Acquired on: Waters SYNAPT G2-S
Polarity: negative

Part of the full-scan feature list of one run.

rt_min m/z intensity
10.43 508.276 2.1e2
10.43 149.994 1.7e2
10.46 171.958 2.5e2
10.46 453.395 1.7e2
10.48 109.934 3.9e2
10.48 178.051 2.1e2
10.48 180.972 1.9e2
10.48 433.235 1.8e2
10.50 384.189 3.2e2
10.50 283.109 3.0e2
10.50 369.173 2.8e2
10.50 251.129 2.4e2
10.50 567.018 2.3e2
10.50 438.961 1.7e2
10.51 259.995 3.2e2
10.51 283.112 1.9e2
10.51 178.955 1.6e2
10.53 862.603 2.7e2
10.53 557.008 2.5e2
10.53 184.949 2.3e2
10.53 211.966 1.8e2
10.55 179.034 3.4e2
10.55 251.133 2.7e2
10.55 281.122 1.9e2
10.55 283.987 1.6e2
10.57 402.154 2.7e2
10.57 187.005 2.0e2
10.58 530.069 4.1e2
10.58 369.301 2.8e2
10.58 341.004 2.1e2
10.60 232.976 9.4e2
10.60 423.190 8.4e2
10.60 435.203 2.9e2
10.62 657.342 5.6e2
10.62 385.164 3.0e2
10.62 220.111 2.4e2
10.62 205.086 1.9e2
10.65 381.194 1.0e3
10.65 409.310 8.7e2
10.65 248.104 3.4e2
10.65 228.977 2.9e2
10.66 409.204 9.3e2
10.66 551.048 5.2e2
10.66 321.043 3.7e2
10.66 525.027 2.3e2
10.66 281.976 1.7e2
10.68 153.019 6.1e2
10.68 437.221 3.6e2
10.68 862.593 2.6e2
10.68 863.602 2.5e2
10.70 837.584 6.0e2
10.70 557.005 3.8e2
10.70 595.293 3.1e2
10.73 595.286 2.5e2
10.73 218.986 2.4e2
10.73 109.029 1.8e2
10.75 279.161 1.6e2
10.77 837.589 6.1e2
10.77 270.931 3.1e2
10.78 467.284 4.1e2
10.78 353.142 3.9e2
10.78 530.070 3.7e2
10.78 244.975 1.8e2
10.78 164.939 1.7e2
10.80 254.958 5.8e2
10.80 321.044 3.3e2
10.80 205.013 3.1e2
10.83 836.581 1.2e3
10.83 187.097 2.2e2
10.83 165.979 1.9e2
10.85 384.197 2.2e2
10.85 187.007 1.7e2
10.86 153.020 4.0e2
10.86 333.007 2.1e2
10.86 567.017 2.0e2
10.86 354.146 1.6e2
10.88 371.162 5.2e2
10.88 350.126 2.4e2
10.88 356.162 2.1e2
10.88 483.273 2.1e2
10.88 245.012 1.7e2
10.90 309.101 1.1e3
10.90 259.994 4.4e2
10.90 551.048 4.4e2
10.90 405.065 4.3e2
10.90 260.988 3.2e2
10.90 399.177 2.4e2
10.91 333.135 1.2e3
10.91 437.205 4.5e2
10.91 365.072 4.0e2
10.91 553.286 3.7e2
10.91 387.136 2.9e2
10.91 421.040 2.0e2
10.91 568.331 1.8e2
10.93 667.513 2.4e2
10.93 194.906 1.8e2
10.95 355.157 9.0e2
10.95 283.137 4.9e2
10.97 118.925 2.1e2
10.97 207.993 1.7e2
10.98 838.582 1.9e2
11.01 356.158 3.1e2
11.01 212.986 2.9e2
11.01 191.018 2.0e2
11.05 295.137 2.5e2
11.05 379.159 1.6e2
11.06 187.097 2.8e2
11.06 145.051 2.4e2
11.08 254.957 5.3e2
11.08 307.157 4.1e2
11.08 260.990 2.8e2
11.08 438.957 2.0e2
11.08 136.891 2.0e2
11.08 133.052 1.8e2
11.10 180.973 2.0e2
11.10 193.087 1.6e2
11.11 187.007 2.9e2
11.11 270.931 2.9e2
11.11 172.062 2.1e2
11.13 381.171 2.6e2
11.13 260.986 1.6e2
11.15 135.044 3.0e2
11.15 228.979 2.4e2
11.15 116.026 1.9e2
11.15 526.036 1.8e2
11.17 103.014 2.6e2
11.17 286.988 1.7e2
11.19 118.924 2.1e2
11.19 531.070 1.9e2
11.19 415.189 1.8e2
11.21 377.161 5.9e2
11.23 218.997 3.4e2
11.23 545.315 2.7e2
11.23 339.200 2.5e2
11.25 131.036 3.2e2
11.25 215.003 2.8e2
11.28 279.163 3.0e3
11.30 836.584 5.8e2
11.30 483.270 3.8e2
11.33 325.184 6.9e2
11.33 259.993 4.1e2
11.33 124.944 2.8e2
11.35 301.158 3.9e2
11.35 551.056 2.0e2
11.35 103.014 1.7e2
11.38 112.985 4.9e2
11.39 298.156 2.1e3
11.39 355.205 3.4e2
11.39 198.947 3.1e2
11.39 248.969 1.9e2
11.41 299.149 7.1e2
11.41 378.012 2.4e2
11.41 145.051 1.9e2
11.41 248.974 1.6e2
11.45 421.186 3.7e2
11.45 301.155 2.1e2
11.45 281.977 1.9e2
11.46 365.140 5.6e2
11.46 183.012 4.1e2
11.48 134.035 2.5e2
11.48 547.017 1.7e2
11.51 309.152 3.5e2
11.51 403.168 2.3e2
11.53 411.221 3.6e2
11.56 266.153 3.3e2
11.56 531.062 1.7e2
11.58 438.957 2.9e2
11.58 215.003 2.2e2
11.59 260.988 2.0e2
11.61 323.189 1.0e3
11.61 141.939 1.9e2
11.61 194.971 1.7e2
11.63 209.028 2.5e2
11.63 415.222 2.0e2
11.65 489.213 7.9e2
11.65 322.176 3.1e2
11.65 490.211 2.7e2
11.65 144.922 2.3e2
11.65 157.051 2.1e2
11.65 793.401 1.6e2
11.66 337.204 2.9e2
11.68 321.173 1.4e3
11.68 399.193 4.1e2
11.68 168.002 3.8e2
11.68 135.971 3.3e2
11.68 505.188 2.2e2
11.68 479.182 2.0e2
11.70 361.165 9.2e2
11.70 168.989 4.5e2
11.70 218.998 2.7e2
11.70 527.241 2.5e2
11.70 337.038 1.9e2
11.71 441.253 1.4e3
11.71 106.040 3.2e2
11.71 377.142 3.0e2
11.71 208.988 2.2e2
11.74 441.251 1.6e3
11.74 183.004 2.2e2
11.74 837.592 1.9e2
11.76 200.997 1.8e2
